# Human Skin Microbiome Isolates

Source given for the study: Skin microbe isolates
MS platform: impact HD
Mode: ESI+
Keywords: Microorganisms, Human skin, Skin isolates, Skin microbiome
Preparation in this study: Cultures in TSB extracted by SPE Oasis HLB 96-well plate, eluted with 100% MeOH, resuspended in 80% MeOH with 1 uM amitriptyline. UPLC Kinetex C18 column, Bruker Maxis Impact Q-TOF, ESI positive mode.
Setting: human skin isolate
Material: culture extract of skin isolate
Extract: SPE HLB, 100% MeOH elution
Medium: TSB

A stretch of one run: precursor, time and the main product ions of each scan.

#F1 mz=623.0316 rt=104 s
#1 (331.9439 15)
#2 (393.9640 22)
#3 (413.9700 14)
#4 (415.9663 15)
#5 (455.9830 23)
#6 (475.9899 23)
#7 (477.9851 38)
#8 (540.0038 100)
#9 (558.0139 31)
#10 (623.0312 87)

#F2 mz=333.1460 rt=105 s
#1 (101.0455 8)
#2 (118.0414 7)
#3 (130.0433 6)
#4 (132.0579 9)
#5 (144.0593 13)
#6 (146.0389 48)
#7 (159.0718 30)
#8 (188.0527 100)
#9 (189.0564 8)
#10 (205.0804 8)

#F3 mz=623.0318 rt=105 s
#1 (331.9438 13)
#2 (393.9646 23)
#3 (413.9709 14)
#4 (415.9671 13)
#5 (455.9826 18)
#6 (475.9899 22)
#7 (477.9857 38)
#8 (540.0039 100)
#9 (558.0143 31)
#10 (623.0311 89)

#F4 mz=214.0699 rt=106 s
#1 (130.0419 6)
#2 (144.0593 5)
#3 (154.0445 35)
#4 (155.0501 5)
#5 (167.0533 37)
#6 (168.0611 100)
#7 (169.0671 12)

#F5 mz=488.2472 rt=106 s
#1 (120.0572 20)
#2 (136.0536 46)
#3 (158.0763 100)
#4 (188.0524 24)
#5 (214.0700 52)
#6 (217.1178 21)
#7 (231.0980 78)
#8 (244.1150 38)
#9 (261.1097 23)
#10 (341.1731 29)

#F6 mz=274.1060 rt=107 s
#1 (118.0411 4)
#2 (120.0570 10)
#3 (130.0424 100)
#4 (131.0456 9)
#5 (132.0575 5)
#6 (144.0594 4)
#7 (146.0387 12)
#8 (188.0527 5)

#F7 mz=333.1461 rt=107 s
#1 (101.0457 6)
#2 (130.0435 6)
#3 (132.0587 9)
#4 (144.0593 12)
#5 (146.0388 48)
#6 (159.0715 32)
#7 (170.0419 7)
#8 (188.0529 100)
#9 (189.0565 10)
#10 (205.0812 8)

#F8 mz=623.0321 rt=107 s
#1 (331.9443 11)
#2 (393.9642 22)
#3 (413.9709 14)
#4 (415.9662 14)
#5 (455.9830 19)
#6 (475.9896 23)
#7 (477.9857 36)
#8 (540.0037 100)
#9 (558.0150 34)
#10 (623.0314 88)

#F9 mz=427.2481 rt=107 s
#1 (70.0356 25)
#2 (155.0610 17)
#3 (158.0761 100)
#4 (181.0788 21)
#5 (183.1306 19)
#6 (188.0526 21)
#7 (214.0700 41)
#8 (217.1028 50)
#9 (231.0979 73)
#10 (314.1612 34)

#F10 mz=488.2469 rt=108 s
#1 (120.0572 36)
#2 (136.0540 36)
#3 (158.0763 100)
#4 (188.0527 28)
#5 (214.0704 44)
#6 (217.1172 28)
#7 (231.0979 77)
#8 (244.1154 72)
#9 (261.1101 49)
#10 (341.1725 39)

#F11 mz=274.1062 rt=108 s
#1 (118.0412 7)
#2 (120.0572 11)
#3 (130.0424 100)
#4 (131.0460 8)
#5 (132.0574 5)
#6 (144.0590 5)
#7 (146.0387 14)
#8 (188.0528 7)

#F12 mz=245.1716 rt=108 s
#1 (69.0398 8)
#2 (70.0354 11)
#3 (84.0539 8)
#4 (86.0691 100)
#5 (98.9503 7)
#6 (120.0572 26)
#7 (125.0480 10)
#8 (130.0420 28)
#9 (153.0816 6)
#10 (181.0787 21)

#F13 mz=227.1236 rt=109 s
#1 (70.0356 18)
#2 (86.0331 16)
#3 (125.0478 100)
#4 (130.0431 19)
#5 (143.0516 50)
#6 (153.0815 30)
#7 (158.0765 58)
#8 (168.0612 24)
#9 (181.0782 54)
#10 (227.1240 30)

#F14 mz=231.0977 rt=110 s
#1 (125.0480 40)
#2 (130.0423 20)
#3 (143.0515 54)
#4 (144.0580 11)
#5 (153.0812 10)
#6 (154.0451 14)
#7 (156.0601 15)
#8 (158.0764 100)
#9 (168.0616 33)
#10 (181.0784 18)

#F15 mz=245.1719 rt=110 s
#1 (69.0396 11)
#2 (70.0358 10)
#3 (84.0170 7)
#4 (84.0529 5)
#5 (86.0694 100)
#6 (120.0579 16)
#7 (125.0481 15)
#8 (130.0424 25)
#9 (154.0529 9)
#10 (181.0787 27)

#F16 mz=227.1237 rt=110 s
#1 (86.0329 32)
#2 (114.0671 16)
#3 (125.0480 100)
#4 (136.0901 20)
#5 (143.0529 18)
#6 (153.0815 26)
#7 (158.0761 23)
#8 (170.0497 16)
#9 (181.0785 52)
#10 (227.1238 44)

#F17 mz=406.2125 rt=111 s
#1 (120.0570 28)
#2 (129.0796 100)
#3 (143.0608 19)
#4 (171.0576 35)
#5 (197.1126 26)
#6 (211.1278 23)
#7 (212.1220 30)
#8 (230.1247 28)
#9 (240.1199 29)
#10 (323.1857 33)

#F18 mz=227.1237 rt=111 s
#1 (86.0329 34)
#2 (114.0309 15)
#3 (114.0676 20)
#4 (125.0478 100)
#5 (136.0898 21)
#6 (153.0813 20)
#7 (170.0496 17)
#8 (181.0789 42)
#9 (199.1267 16)
#10 (227.1242 48)

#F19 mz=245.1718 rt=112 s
#1 (69.0409 6)
#2 (70.0356 6)
#3 (84.0532 5)
#4 (86.0695 100)
#5 (110.0464 5)
#6 (120.0574 22)
#7 (125.0477 7)
#8 (130.0419 18)
#9 (154.0526 9)
#10 (181.0788 15)

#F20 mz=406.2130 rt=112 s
#1 (120.0576 23)
#2 (129.0797 100)
#3 (155.0615 16)
#4 (171.0573 37)
#5 (197.1117 23)
#6 (211.1277 18)
#7 (212.1223 24)
#8 (230.1281 19)
#9 (240.1199 27)
#10 (323.1865 27)

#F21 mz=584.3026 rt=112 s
#1 (127.0636 43)
#2 (155.0614 70)
#3 (171.0574 74)
#4 (189.0695 50)
#5 (191.0043 47)
#6 (242.0997 33)
#7 (244.1157 38)
#8 (286.1284 100)
#9 (300.1085 35)
#10 (414.1923 61)

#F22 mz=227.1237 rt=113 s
#1 (86.0326 73)
#2 (114.0307 30)
#3 (114.0670 33)
#4 (125.0477 100)
#5 (136.0901 40)
#6 (153.0811 31)
#7 (170.0494 36)
#8 (181.0786 40)
#9 (199.1268 23)
#10 (227.1236 75)

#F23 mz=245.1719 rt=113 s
#1 (69.0407 6)
#2 (70.0356 9)
#3 (84.0167 5)
#4 (86.0691 100)
#5 (120.0570 15)
#6 (125.0471 6)
#7 (130.0420 16)
#8 (132.0801 4)
#9 (154.0512 6)
#10 (181.0787 13)

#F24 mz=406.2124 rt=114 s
#1 (70.0362 12)
#2 (84.0537 15)
#3 (120.0573 21)
#4 (129.0795 100)
#5 (155.0616 11)
#6 (171.0572 29)
#7 (197.1112 16)
#8 (212.1219 18)
#9 (240.1201 27)
#10 (323.1869 14)

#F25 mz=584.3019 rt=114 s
#1 (127.0641 42)
#2 (129.0795 35)
#3 (143.0963 29)
#4 (155.0611 62)
#5 (171.0578 65)
#6 (189.0693 67)
#7 (242.0991 30)
#8 (244.1147 29)
#9 (286.1281 100)
#10 (414.1916 62)

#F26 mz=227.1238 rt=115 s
#1 (86.0327 81)
#2 (114.0310 37)
#3 (114.0668 38)
#4 (125.0478 100)
#5 (136.0894 52)
#6 (153.0818 30)
#7 (170.0495 42)
#8 (181.0785 46)
#9 (199.1265 32)
#10 (227.1239 94)

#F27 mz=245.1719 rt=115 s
#1 (69.0405 8)
#2 (70.0359 6)
#3 (84.0168 5)
#4 (84.0530 5)
#5 (86.0691 100)
#6 (110.0456 5)
#7 (120.0571 13)
#8 (125.0482 9)
#9 (130.0421 18)
#10 (181.0780 17)

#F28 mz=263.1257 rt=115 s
#1 (70.0361 13)
#2 (84.0534 9)
#3 (103.0287 16)
#4 (107.0241 24)
#5 (116.0460 21)
#6 (120.0569 100)
#7 (136.0538 18)
#8 (146.0750 66)
#9 (154.0534 11)
#10 (192.0847 22)

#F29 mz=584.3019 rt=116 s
#1 (70.0364 22)
#2 (127.0635 39)
#3 (129.0793 23)
#4 (143.0961 24)
#5 (155.0611 55)
#6 (171.0570 55)
#7 (189.0689 60)
#8 (226.1041 23)
#9 (286.1274 100)
#10 (414.1912 33)

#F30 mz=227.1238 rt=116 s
#1 (86.0329 87)
#2 (114.0306 41)
#3 (114.0670 42)
#4 (125.0477 100)
#5 (136.0900 49)
#6 (153.0814 29)
#7 (170.0488 45)
#8 (181.0784 37)
#9 (199.1268 30)
#10 (227.1234 96)

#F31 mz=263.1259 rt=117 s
#1 (70.0357 16)
#2 (84.0535 10)
#3 (86.0687 9)
#4 (103.0284 20)
#5 (107.0242 13)
#6 (116.0468 20)
#7 (120.0572 100)
#8 (136.0536 10)
#9 (146.0753 58)
#10 (192.0851 14)

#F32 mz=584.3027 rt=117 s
#1 (127.0638 35)
#2 (129.0794 21)
#3 (143.0960 24)
#4 (155.0613 62)
#5 (171.0572 48)
#6 (189.0689 62)
#7 (226.1032 21)
#8 (244.1142 21)
#9 (286.1273 100)
#10 (414.1921 35)

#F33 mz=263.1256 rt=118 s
#1 (70.0362 16)
#2 (86.0686 9)
#3 (103.0293 19)
#4 (107.0243 11)
#5 (116.0463 22)
#6 (120.0571 100)
#7 (121.0591 8)
#8 (136.0539 9)
#9 (146.0752 51)
#10 (192.0834 17)

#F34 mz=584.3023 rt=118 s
#1 (127.0639 41)
#2 (129.0793 23)
#3 (143.0966 28)
#4 (155.0611 59)
#5 (171.0573 50)
#6 (189.0690 68)
#7 (244.1147 21)
#8 (286.1278 100)
#9 (287.1306 20)
#10 (414.1914 41)

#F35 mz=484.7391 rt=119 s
#1 (70.0358 41)
#2 (120.0574 35)
#3 (143.0969 37)
#4 (155.0614 33)
#5 (171.0572 52)
#6 (217.1175 71)
#7 (244.1155 100)
#8 (245.1151 52)
#9 (341.1729 88)
#10 (399.6842 43)

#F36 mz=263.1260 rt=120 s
#1 (70.0357 9)
#2 (84.0531 9)
#3 (86.0694 7)
#4 (103.0294 11)
#5 (107.0243 6)
#6 (116.0465 23)
#7 (120.0570 100)
#8 (121.0603 8)
#9 (146.0747 38)
#10 (192.0838 11)

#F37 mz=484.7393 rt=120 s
#1 (70.0360 39)
#2 (120.0569 43)
#3 (143.0599 36)
#4 (143.0968 45)
#5 (171.0572 58)
#6 (217.1175 66)
#7 (244.1149 100)
#8 (245.1149 55)
#9 (341.1727 96)
#10 (399.6832 44)

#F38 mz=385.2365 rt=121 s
#1 (70.0359 21)
#2 (72.0518 12)
#3 (86.0691 32)
#4 (116.0462 68)
#5 (127.0634 19)
#6 (129.0798 17)
#7 (143.0960 19)
#8 (155.0610 14)
#9 (173.0733 100)
#10 (185.1468 27)

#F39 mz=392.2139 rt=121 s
#1 (101.0451 50)
#2 (120.0571 41)
#3 (127.0640 31)
#4 (129.0430 53)
#5 (129.0796 49)
#6 (155.0612 40)
#7 (171.0574 44)
#8 (226.1393 31)
#9 (244.1513 100)
#10 (301.1763 56)

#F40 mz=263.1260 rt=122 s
#1 (70.0358 13)
#2 (84.0534 7)
#3 (86.0688 7)
#4 (103.0288 15)
#5 (116.0466 21)
#6 (120.0571 100)
#7 (121.0606 8)
#8 (136.0543 6)
#9 (146.0755 41)
#10 (192.0840 11)

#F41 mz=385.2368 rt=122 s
#1 (70.0359 18)
#2 (86.0694 34)
#3 (116.0464 73)
#4 (120.0567 14)
#5 (127.0636 20)
#6 (129.0797 16)
#7 (143.0963 19)
#8 (155.0609 16)
#9 (173.0733 100)
#10 (185.1468 27)

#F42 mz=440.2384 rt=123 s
#1 (70.0362 25)
#2 (127.0636 72)
#3 (155.0611 100)
#4 (169.1144 73)
#5 (187.0897 62)
#6 (197.1110 22)
#7 (212.0871 18)
#8 (244.1151 81)
#9 (254.1363 19)
#10 (279.1222 19)

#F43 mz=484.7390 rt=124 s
#1 (120.0572 39)
#2 (143.0596 37)
#3 (143.0963 53)
#4 (147.0556 36)
#5 (171.0572 58)
#6 (217.1174 73)
#7 (244.1148 99)
#8 (245.1143 59)
#9 (341.1726 100)
#10 (399.6833 43)

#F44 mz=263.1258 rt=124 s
#1 (70.0362 13)
#2 (84.0536 6)
#3 (86.0698 5)
#4 (103.0282 14)
#5 (116.0464 18)
#6 (120.0571 100)
#7 (121.0599 8)
#8 (136.0532 5)
#9 (146.0752 39)
#10 (192.0838 11)

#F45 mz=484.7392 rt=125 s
#1 (70.0357 43)
#2 (120.0573 40)
#3 (143.0961 52)
#4 (155.0610 39)
#5 (171.0570 60)
#6 (217.1171 69)
#7 (244.1151 93)
#8 (245.1145 48)
#9 (341.1729 100)
#10 (399.6836 49)

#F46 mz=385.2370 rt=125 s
#1 (70.0362 16)
#2 (86.0690 28)
#3 (116.0465 64)
#4 (120.0573 12)
#5 (127.0632 14)
#6 (129.0792 11)
#7 (143.0964 16)
#8 (155.0614 11)
#9 (173.0728 100)
#10 (185.1467 31)

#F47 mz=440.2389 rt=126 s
#1 (70.0359 31)
#2 (127.0635 75)
#3 (155.0610 100)
#4 (169.1142 74)
#5 (187.0899 60)
#6 (197.1110 22)
#7 (244.1148 83)
#8 (254.1369 19)
#9 (279.1216 25)
#10 (440.2448 59)

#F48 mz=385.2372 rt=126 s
#1 (70.0357 14)
#2 (86.0693 27)
#3 (116.0464 68)
#4 (120.0566 10)
#5 (127.0636 11)
#6 (129.0793 11)
#7 (143.0962 16)
#8 (155.0612 10)
#9 (173.0730 100)
#10 (185.1465 32)

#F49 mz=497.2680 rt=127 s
#1 (70.0358 28)
#2 (115.0621 14)
#3 (127.0634 58)
#4 (129.0797 22)
#5 (155.0609 90)
#6 (171.0574 18)
#7 (212.1237 19)
#8 (213.0716 17)
#9 (230.0985 100)
#10 (231.1011 15)

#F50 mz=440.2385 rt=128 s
#1 (70.0359 36)
#2 (127.0636 72)
#3 (155.0610 100)
#4 (169.1144 63)
#5 (171.0571 22)
#6 (187.0898 49)
#7 (197.1110 19)
#8 (244.1152 67)
#9 (279.1219 28)
#10 (440.2445 44)

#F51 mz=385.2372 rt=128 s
#1 (70.0360 16)
#2 (72.0524 9)
#3 (86.0692 29)
#4 (116.0465 67)
#5 (120.0574 9)
#6 (127.0638 13)
#7 (129.0794 12)
#8 (143.0964 14)
#9 (173.0730 100)
#10 (185.1466 30)

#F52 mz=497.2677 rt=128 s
#1 (70.0358 27)
#2 (115.0622 11)
#3 (127.0636 54)
#4 (129.0794 18)
#5 (143.0963 14)
#6 (155.0610 88)
#7 (171.0573 20)
#8 (213.0709 19)
#9 (230.0987 100)
#10 (231.1011 16)

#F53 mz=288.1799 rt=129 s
#1 (70.0360 6)
#2 (72.0518 35)
#3 (84.0535 7)
#4 (86.0689 15)
#5 (110.0470 8)
#6 (120.0574 7)
#7 (129.0796 100)
#8 (130.0425 7)
#9 (130.0812 7)
#10 (158.0763 6)

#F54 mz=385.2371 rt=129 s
#1 (70.0355 15)
#2 (72.0518 11)
#3 (86.0691 29)
#4 (116.0466 71)
#5 (127.0634 12)
#6 (129.0793 11)
#7 (143.0962 13)
#8 (173.0731 100)
#9 (174.0774 10)
#10 (185.1466 29)

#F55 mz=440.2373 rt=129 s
#1 (70.0360 38)
#2 (127.0636 73)
#3 (129.0801 35)
#4 (136.0533 38)
#5 (143.0966 27)
#6 (155.0611 100)
#7 (169.1144 34)
#8 (171.0573 37)
#9 (244.1156 39)
#10 (279.1218 49)

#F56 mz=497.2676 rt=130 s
#1 (70.0358 28)
#2 (127.0637 58)
#3 (129.0799 25)
#4 (155.0611 81)
#5 (169.1147 14)
#6 (171.0574 21)
#7 (213.0712 16)
#8 (230.0985 100)
#9 (231.1015 15)
#10 (244.1151 15)

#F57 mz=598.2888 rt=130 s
#1 (143.0970 28)
#2 (155.0612 33)
#3 (171.0571 54)
#4 (244.1152 32)
#5 (399.6836 56)
#6 (400.1854 26)
#7 (428.1957 85)
#8 (428.6969 46)
#9 (513.2324 100)
#10 (513.7334 61)

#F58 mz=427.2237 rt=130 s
#1 (70.0358 19)
#2 (86.0330 30)
#3 (86.0690 19)
#4 (127.0633 19)
#5 (129.0793 19)
#6 (143.0601 37)
#7 (155.0610 25)
#8 (171.0572 100)
#9 (363.1915 26)
#10 (425.2089 26)

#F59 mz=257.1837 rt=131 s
#1 (72.0517 11)
#2 (97.0497 5)
#3 (100.0502 4)
#4 (114.0785 25)
#5 (141.1167 29)
#6 (142.1011 100)
#7 (143.1045 7)
#8 (184.1261 37)
#9 (201.1536 17)
#10 (257.1835 7)

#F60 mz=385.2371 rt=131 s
#1 (70.0358 11)
#2 (72.0515 9)
#3 (86.0692 23)
#4 (116.0465 69)
#5 (127.0636 11)
#6 (129.0798 12)
#7 (143.0963 10)
#8 (173.0730 100)
#9 (174.0764 9)
#10 (185.1467 33)

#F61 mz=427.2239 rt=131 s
#1 (86.0328 29)
#2 (86.0692 18)
#3 (120.0576 17)
#4 (127.0637 20)
#5 (129.0797 21)
#6 (143.0599 40)
#7 (155.0612 25)
#8 (171.0571 100)
#9 (363.1924 25)
#10 (425.2084 30)

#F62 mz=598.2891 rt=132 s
#1 (127.0637 30)
#2 (155.0610 34)
#3 (171.0571 49)
#4 (189.0696 29)
#5 (244.1151 38)
#6 (399.6830 37)
#7 (428.1956 85)
#8 (428.6971 44)
#9 (513.2319 100)
#10 (513.7339 60)

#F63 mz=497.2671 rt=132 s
#1 (70.0359 41)
#2 (86.0327 25)
#3 (115.0625 22)
#4 (127.0636 75)
#5 (129.0790 41)
#6 (143.0600 26)
#7 (155.0611 100)
#8 (171.0574 33)
#9 (230.0983 81)
#10 (244.1152 21)

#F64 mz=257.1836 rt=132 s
#1 (72.0518 10)
#2 (100.0497 4)
#3 (114.0781 23)
#4 (115.0625 4)
#5 (141.1170 27)
#6 (142.1009 100)
#7 (143.1046 6)
#8 (184.1263 33)
#9 (201.1541 16)
#10 (257.1834 6)

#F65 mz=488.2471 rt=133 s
#1 (70.0358 39)
#2 (120.0571 62)
#3 (127.0634 32)
#4 (147.0553 42)
#5 (171.0571 30)
#6 (217.1174 46)
#7 (244.1151 100)
#8 (245.1156 38)
#9 (341.1723 72)
#10 (342.1748 27)

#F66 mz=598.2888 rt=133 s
#1 (127.0636 50)
#2 (143.0964 32)
#3 (155.0610 66)
#4 (171.0573 68)
#5 (189.0694 45)
#6 (244.1154 69)
#7 (428.1962 90)
#8 (428.6968 47)
#9 (513.2327 100)
#10 (513.7343 64)

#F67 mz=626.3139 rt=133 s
#1 (127.0635 29)
#2 (155.0611 41)
#3 (171.0574 48)
#4 (187.0901 29)
#5 (189.0692 33)
#6 (286.1283 71)
#7 (357.1690 42)
#8 (454.2247 100)
#9 (456.2046 43)
#10 (623.0312 88)

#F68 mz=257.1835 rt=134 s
#1 (72.0516 11)
#2 (97.0501 4)
#3 (100.0501 5)
#4 (114.0783 24)
#5 (141.1169 26)
#6 (142.1011 100)
#7 (143.1042 6)
#8 (184.1262 33)
#9 (201.1538 16)
#10 (257.1838 6)

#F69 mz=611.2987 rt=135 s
#1 (70.0359 27)
#2 (127.0638 82)
#3 (129.0792 25)
#4 (155.0611 100)
#5 (171.0574 41)
#6 (173.0732 40)
#7 (189.0695 62)
#8 (268.1165 22)
#9 (286.1276 100)
#10 (343.1520 26)

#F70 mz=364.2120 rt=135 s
#1 (70.0356 19)
#2 (84.0532 31)
#3 (86.0691 19)
#4 (110.0464 15)
#5 (120.0578 21)
#6 (129.0795 100)
#7 (141.0809 37)
#8 (148.0397 16)
#9 (155.0610 17)
#10 (211.0918 25)

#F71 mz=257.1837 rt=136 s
#1 (72.0518 11)
#2 (97.0504 4)
#3 (100.0503 5)
#4 (114.0784 24)
#5 (141.1169 28)
#6 (142.1011 100)
#7 (143.1044 6)
#8 (184.1261 31)
#9 (201.1540 15)
#10 (257.1841 6)

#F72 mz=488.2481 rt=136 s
#1 (70.0359 44)
#2 (120.0571 56)
#3 (127.0637 32)
#4 (147.0553 72)
#5 (183.1311 62)
#6 (217.1174 49)
#7 (244.1152 100)
#8 (245.1155 38)
#9 (341.1727 75)
#10 (342.1753 47)

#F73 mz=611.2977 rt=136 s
#1 (70.0360 26)
#2 (127.0636 82)
#3 (129.0793 27)
#4 (155.0610 100)
#5 (171.0572 42)
#6 (173.0730 46)
#7 (189.0693 43)
#8 (268.1173 23)
#9 (286.1283 62)
#10 (385.2368 24)

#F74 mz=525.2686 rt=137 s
#1 (127.0637 42)
#2 (155.0611 49)
#3 (171.0573 41)
#4 (187.0896 70)
#5 (238.1040 47)
#6 (357.1679 79)
#7 (420.2543 56)
#8 (448.2500 35)
#9 (495.2892 62)
#10 (523.2843 100)

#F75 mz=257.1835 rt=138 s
#1 (72.0517 10)
#2 (114.0785 18)
#3 (115.0624 5)
#4 (130.0424 5)
#5 (141.1170 26)
#6 (142.1011 100)
#7 (143.1047 5)
#8 (184.1261 31)
#9 (201.1539 18)
#10 (257.1821 6)

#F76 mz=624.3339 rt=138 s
#1 (155.0611 6)
#2 (187.0899 5)
#3 (357.1683 7)
#4 (454.2248 19)
#5 (455.2271 6)
#6 (477.9850 5)
#7 (540.0034 13)
#8 (558.0146 4)
#9 (622.0282 100)
#10 (624.3337 5)

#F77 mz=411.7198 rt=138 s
#1 (70.0361 77)
#2 (120.0569 53)
#3 (129.0797 76)
#4 (136.0535 46)
#5 (143.0602 57)
#6 (143.0964 46)
#7 (155.0610 49)
#8 (171.0573 71)
#9 (183.1310 100)
#10 (400.2239 47)

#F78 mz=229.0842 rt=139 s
#1 (70.0364 5)
#2 (115.0303 6)
#3 (125.0478 47)
#4 (142.0437 5)
#5 (153.0814 11)
#6 (181.0787 100)
#7 (182.0804 5)
#8 (183.0734 87)
#9 (184.0768 8)
#10 (229.0822 4)

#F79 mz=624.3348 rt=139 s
#1 (127.0638 5)
#2 (155.0612 8)
#3 (187.0901 9)
#4 (357.1685 11)
#5 (454.2254 33)
#6 (455.2278 9)
#7 (511.2487 6)
#8 (540.0046 13)
#9 (622.0290 100)
#10 (624.3356 7)

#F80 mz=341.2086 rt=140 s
#1 (70.0358 75)
#2 (84.0534 59)
#3 (86.0689 62)
#4 (110.0466 52)
#5 (129.0797 100)
#6 (169.1142 57)
#7 (189.0691 52)
#8 (226.1032 56)
#9 (226.1395 47)
#10 (258.1314 43)

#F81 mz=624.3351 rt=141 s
#1 (127.0636 8)
#2 (155.0610 12)
#3 (187.0901 14)
#4 (357.1683 19)
#5 (454.2250 51)
#6 (455.2278 15)
#7 (511.2478 8)
#8 (540.0038 14)
#9 (622.0284 100)
#10 (624.3344 10)

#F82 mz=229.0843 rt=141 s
#1 (70.0360 5)
#2 (115.0299 5)
#3 (125.0479 48)
#4 (153.0814 12)
#5 (181.0788 100)
#6 (182.0809 6)
#7 (183.0737 84)
#8 (184.0770 7)

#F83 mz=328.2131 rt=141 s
#1 (70.0357 34)
#2 (72.0517 7)
#3 (120.0577 7)
#4 (129.0793 7)
#5 (136.0538 16)
#6 (169.1141 8)
#7 (183.1309 7)
#8 (215.1229 7)
#9 (229.1394 100)
#10 (230.1423 8)

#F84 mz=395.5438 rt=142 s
#1 (70.0358 47)
#2 (72.0518 48)
#3 (86.0327 49)
#4 (86.0692 79)
#5 (129.0794 69)
#6 (143.0964 100)
#7 (171.0570 52)
#8 (171.1302 85)
#9 (175.0999 56)
#10 (244.1516 40)

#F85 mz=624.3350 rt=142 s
#1 (155.0613 17)
#2 (187.0901 26)
#3 (268.1168 13)
#4 (357.1685 34)
#5 (454.2249 95)
#6 (455.2280 26)
#7 (511.2479 15)
#8 (540.0037 14)
#9 (622.0285 100)
#10 (624.3350 20)

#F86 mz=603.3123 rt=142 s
#1 (136.0537 10)
#2 (147.0554 17)
#3 (169.1144 13)
#4 (197.1114 20)
#5 (227.0878 6)
#6 (233.1140 7)
#7 (244.1152 100)
#8 (245.1183 14)
#9 (407.1863 10)
#10 (603.3126 20)

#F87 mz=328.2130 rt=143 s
#1 (70.0360 34)
#2 (72.0518 5)
#3 (84.0532 5)
#4 (86.0693 5)
#5 (129.0791 5)
#6 (136.0535 14)
#7 (169.1143 10)
#8 (183.1310 6)
#9 (229.1395 100)
#10 (230.1428 9)

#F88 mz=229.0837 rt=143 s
#1 (115.0303 7)
#2 (125.0478 20)
#3 (142.0436 5)
#4 (153.0814 4)
#5 (181.0786 39)
#6 (183.0734 100)
#7 (184.0770 7)
#8 (229.0820 5)

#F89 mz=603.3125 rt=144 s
#1 (70.0359 8)
#2 (136.0535 11)
#3 (147.0552 19)
#4 (169.1142 15)
#5 (197.1114 19)
#6 (233.1137 8)
#7 (244.1150 100)
#8 (245.1178 14)
#9 (407.1858 8)
#10 (603.3120 17)

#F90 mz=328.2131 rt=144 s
#1 (70.0359 37)
#2 (72.0520 6)
#3 (86.0693 5)
#4 (120.0575 4)
#5 (136.0535 6)
#6 (169.1140 13)
#7 (183.1310 5)
#8 (229.1395 100)
#9 (230.1428 9)

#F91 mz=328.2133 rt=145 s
#1 (70.0359 45)
#2 (72.0517 9)
#3 (110.0465 5)
#4 (120.0571 5)
#5 (129.0798 6)
#6 (169.1142 23)
#7 (183.1309 6)
#8 (197.1118 4)
#9 (229.1395 100)
#10 (230.1430 10)

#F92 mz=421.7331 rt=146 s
#1 (72.0516 30)
#2 (86.0691 31)
#3 (129.0798 46)
#4 (143.0967 31)
#5 (155.0612 26)
#6 (171.0571 45)
#7 (171.1302 100)
#8 (175.0999 45)
#9 (199.1273 32)
#10 (256.1517 30)

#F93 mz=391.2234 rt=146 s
#1 (70.0359 30)
#2 (86.0690 15)
#3 (115.0627 16)
#4 (127.0637 42)
#5 (129.0792 12)
#6 (155.0610 45)
#7 (169.1143 14)
#8 (183.1311 16)
#9 (279.1216 100)
#10 (280.1250 17)

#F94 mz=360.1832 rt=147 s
#1 (70.0359 73)
#2 (86.0694 8)
#3 (116.0466 58)
#4 (120.0571 87)
#5 (121.0604 8)
#6 (129.0792 8)
#7 (217.1175 100)
#8 (218.1211 13)
#9 (263.1258 55)
#10 (264.1291 7)

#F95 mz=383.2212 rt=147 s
#1 (70.0359 8)
#2 (86.0693 5)
#3 (116.0465 7)
#4 (127.0637 63)
#5 (155.0611 100)
#6 (156.0639 7)
#7 (183.1310 8)
#8 (215.1232 13)
#9 (240.1563 10)
#10 (268.1530 8)

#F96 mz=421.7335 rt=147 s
#1 (72.0518 36)
#2 (86.0328 29)
#3 (86.0694 32)
#4 (129.0793 40)
#5 (143.0600 29)
#6 (143.0964 33)
#7 (171.0575 51)
#8 (171.1299 100)
#9 (175.1003 46)
#10 (199.1273 39)

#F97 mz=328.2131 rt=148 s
#1 (70.0361 52)
#2 (72.0518 12)
#3 (84.0532 13)
#4 (86.0692 15)
#5 (110.0460 8)
#6 (120.0573 15)
#7 (129.0795 14)
#8 (169.1141 23)
#9 (215.1225 23)
#10 (229.1393 100)

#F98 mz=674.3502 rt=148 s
#1 (147.0556 11)
#2 (155.0613 5)
#3 (233.1137 14)
#4 (244.1151 100)
#5 (245.1177 14)
#6 (261.1104 8)
#7 (268.1530 5)
#8 (407.1863 5)
#9 (504.2419 18)
#10 (505.2447 6)

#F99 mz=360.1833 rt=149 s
#1 (70.0360 60)
#2 (116.0467 55)
#3 (120.0572 81)
#4 (121.0606 7)
#5 (129.0795 4)
#6 (217.1174 100)
#7 (218.1210 11)
#8 (245.1142 8)
#9 (263.1261 45)
#10 (264.1290 5)

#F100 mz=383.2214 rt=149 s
#1 (70.0358 19)
#2 (86.0690 8)
#3 (116.0469 7)
#4 (127.0637 100)
#5 (128.0667 7)
#6 (155.0611 97)
#7 (156.0637 7)
#8 (183.1308 6)
#9 (215.1231 34)
#10 (272.1479 8)
